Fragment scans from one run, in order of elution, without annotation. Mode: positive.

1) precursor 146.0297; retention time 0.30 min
<mz>144.051 128.107 113.006 101.079 100.075 95.050 87.044 86.993 86.096 84.959 84.081 84.045 80.051 72.081</mz>
<rel_int>4 10 6 6 12 4 100 7 17 11 75 53 6 13</rel_int>

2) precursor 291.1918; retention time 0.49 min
<mz>238.164 237.159 230.139 212.127 205.048 178.123 164.107 163.039 159.150 142.123 132.102 127.038 86.096 84.080</mz>
<rel_int>15 100 18 10 20 13 71 11 11 15 12 22 29 10</rel_int>

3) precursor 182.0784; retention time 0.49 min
<mz>167.044 166.049 165.039 150.055 148.039 140.049 138.053 126.030 123.078 123.044 113.965 97.969 95.049 91.054</mz>
<rel_int>61 22 21 8 100 9 8 17 31 14 12 24 15 12</rel_int>

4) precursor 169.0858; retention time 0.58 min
<mz>153.068 123.080 122.083 121.085 120.081 109.066 105.066 104.058 103.054 92.056 91.054 84.959 81.069 80.056</mz>
<rel_int>7 46 8 84 32 12 8 100 35 15 9 13 13 7</rel_int>

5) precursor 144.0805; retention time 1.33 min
<mz>144.078 142.063 129.056 122.018 118.061 117.068 116.059 115.054 104.057 104.006 91.054 89.035 76.935</mz>
<rel_int>100 22 26 13 11 58 35 96 10 15 34 9 8</rel_int>

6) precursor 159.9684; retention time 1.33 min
<mz>155.060 144.081 143.072 128.061 127.055 118.072 117.934 117.068 116.056 115.054 106.991 103.054 91.053 72.938</mz>
<rel_int>9 100 45 5 6 4 3 22 4 23 7 7 4 6</rel_int>

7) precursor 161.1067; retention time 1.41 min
<mz>155.059 145.083 144.080 143.073 142.066 129.057 128.055 127.055 118.069 117.068 117.057 115.055 103.055 91.055</mz>
<rel_int>10 8 100 45 3 3 4 4 3 19 17 21 2 7</rel_int>

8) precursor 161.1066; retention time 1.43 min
<mz>155.062 145.084 145.066 144.080 143.073 128.054 127.052 118.067 117.067 116.054 115.053 103.054 91.053 72.936</mz>
<rel_int>9 9 7 100 45 4 5 3 22 3 17 5 7 3</rel_int>

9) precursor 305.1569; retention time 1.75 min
<mz>305.157 249.111 172.988 169.084 146.059 145.103 141.092 128.051</mz>
<rel_int>100 2 2 3 27 2 2 5</rel_int>

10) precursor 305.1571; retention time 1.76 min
<mz>305.158 247.095 193.069 172.985 163.109 146.059 132.044 128.049 123.080 81.072</mz>
<rel_int>100 3 2 3 2 30 2 5 3 2</rel_int>

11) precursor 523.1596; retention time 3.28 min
<mz>463.160 462.164 461.157 337.107 295.152 295.125 281.136 279.120 250.086 249.082 237.115 221.051 208.059 178.045</mz>
<rel_int>23 14 33 10 11 11 6 9 20 100 7 51 10 10</rel_int>

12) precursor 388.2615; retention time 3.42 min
<mz>371.233 283.182 245.047 225.080 209.157 205.087 177.114 153.093 136.079 134.089 133.087 123.079 89.061 89.017</mz>
<rel_int>7 5 4 4 4 6 44 5 4 9 100 5 83 5</rel_int>

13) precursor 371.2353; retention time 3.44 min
<mz>369.201 311.153 287.085 209.084 195.112 185.075 156.082 149.139 139.008 138.059 133.088 119.087 89.061 84.083</mz>
<rel_int>10 6 5 6 5 5 6 5 7 6 49 7 100 6</rel_int>

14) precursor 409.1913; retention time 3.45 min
<mz>409.196 407.196 350.193 349.191</mz>
<rel_int>10 100 5 30</rel_int>

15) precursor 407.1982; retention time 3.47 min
<mz>407.198 405.343 351.196 350.200 349.193 305.087 251.091 228.104 202.089 192.084 164.053 126.094 123.082 116.073</mz>
<rel_int>100 1 2 3 29 2 2 2 2 4 2 2 1 2</rel_int>

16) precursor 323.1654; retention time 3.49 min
<mz>321.175 260.133 247.117 246.117 182.084 165.056 164.074 138.094 137.062 136.079 125.097 125.078 124.078 96.081</mz>
<rel_int>3 4 4 5 4 3 3 7 5 12 3 10 100 8</rel_int>

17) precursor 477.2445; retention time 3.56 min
<mz>477.243 305.176 287.115 281.131 279.132 277.110 267.126 251.131 209.080 157.134 156.083 149.101 133.089 130.091</mz>
<rel_int>100 7 6 7 6 7 10 7 7 6 6 7 8 8</rel_int>

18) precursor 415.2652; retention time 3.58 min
<mz>216.128 202.113 201.128 197.084 177.116 145.053 134.092 133.089 126.094 123.119 90.064 89.062 87.045 86.097</mz>
<rel_int>6 11 5 4 22 6 6 74 4 6 4 100 6 6</rel_int>

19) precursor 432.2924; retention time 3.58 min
<mz>415.266 371.243 223.101 222.096 221.147 188.078 177.116 136.079 134.094 133.089 120.085 90.066 89.062 87.045</mz>
<rel_int>12 3 3 5 5 3 31 3 9 100 3 8 83 3</rel_int>

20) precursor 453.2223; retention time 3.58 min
<mz>453.223 451.226 394.222 393.221 267.128 209.084 192.081</mz>
<rel_int>28 100 5 20 4 2 2</rel_int>

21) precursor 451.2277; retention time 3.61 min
<mz>451.228 395.228 394.225 393.221 349.191 281.149 267.126 265.110 251.134 209.086 195.108 193.097 136.078 120.084</mz>
<rel_int>100 2 5 26 1 1 2 1 2 1 1 1 2 1</rel_int>

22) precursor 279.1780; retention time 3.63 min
<mz>277.114 263.091 236.099 223.095 222.085 159.091 139.080 123.084 121.088 120.084 115.081 109.067 103.055 86.099</mz>
<rel_int>4 7 4 6 18 5 4 7 9 100 5 5 9 9</rel_int>

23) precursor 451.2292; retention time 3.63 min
<mz>451.230 435.246 394.227 393.219 313.128 267.166 267.132 239.068 237.116 224.122 207.090 195.115 164.082 123.047</mz>
<rel_int>100 5 6 40 3 7 8 3 5 4 3 5 5 5</rel_int>

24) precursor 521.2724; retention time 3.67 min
<mz>521.273 295.123 293.140 279.131 277.150 277.114 271.125 267.165 263.139 209.087 136.079 133.090 123.084 110.075</mz>
<rel_int>100 7 7 11 6 7 5 9 5 7 6 12 8 5</rel_int>

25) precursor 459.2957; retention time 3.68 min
<mz>456.159 260.078 224.055 196.022 195.115 178.119 177.118 175.097 136.078 134.093 133.090 90.067 89.063 87.047</mz>
<rel_int>4 3 4 3 3 2 25 2 2 8 85 4 100 11</rel_int>

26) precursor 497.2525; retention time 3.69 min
<mz>497.255 495.258 438.258 437.251 427.282</mz>
<rel_int>31 100 3 18 3</rel_int>

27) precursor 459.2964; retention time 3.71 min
<mz>457.160 456.161 392.165 225.059 224.060 215.145 196.025 181.089 177.120 176.087 153.024 134.092 133.090 89.063</mz>
<rel_int>11 15 12 10 27 10 22 9 27 18 9 9 91 100</rel_int>

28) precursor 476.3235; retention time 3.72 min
<mz>459.296 291.168 269.171 260.121 216.133 203.111 182.098 177.118 134.096 133.090 103.043 89.062 87.048 86.102</mz>
<rel_int>17 9 10 11 9 12 10 44 19 100 19 81 12 11</rel_int>

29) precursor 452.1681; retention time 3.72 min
<mz>452.167 390.166 389.169 388.168 242.086 241.090 240.089 212.056 205.115 193.091 192.084 177.091 176.088 164.050</mz>
<rel_int>85 23 19 78 7 11 100 20 15 7 7 9 83 5</rel_int>

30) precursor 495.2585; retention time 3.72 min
<mz>495.259 439.256 438.257 437.252 267.166 267.130 265.147 253.146 252.158 251.135 223.102 181.090 164.079 159.119</mz>
<rel_int>100 1 6 19 1 1 1 1 1 2 1 1 1 1</rel_int>

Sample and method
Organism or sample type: Homo sapiens
Mass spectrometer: maXis
Extract: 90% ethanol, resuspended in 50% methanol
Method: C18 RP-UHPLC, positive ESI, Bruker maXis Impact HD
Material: feces (swab extract)
Project: feeding study
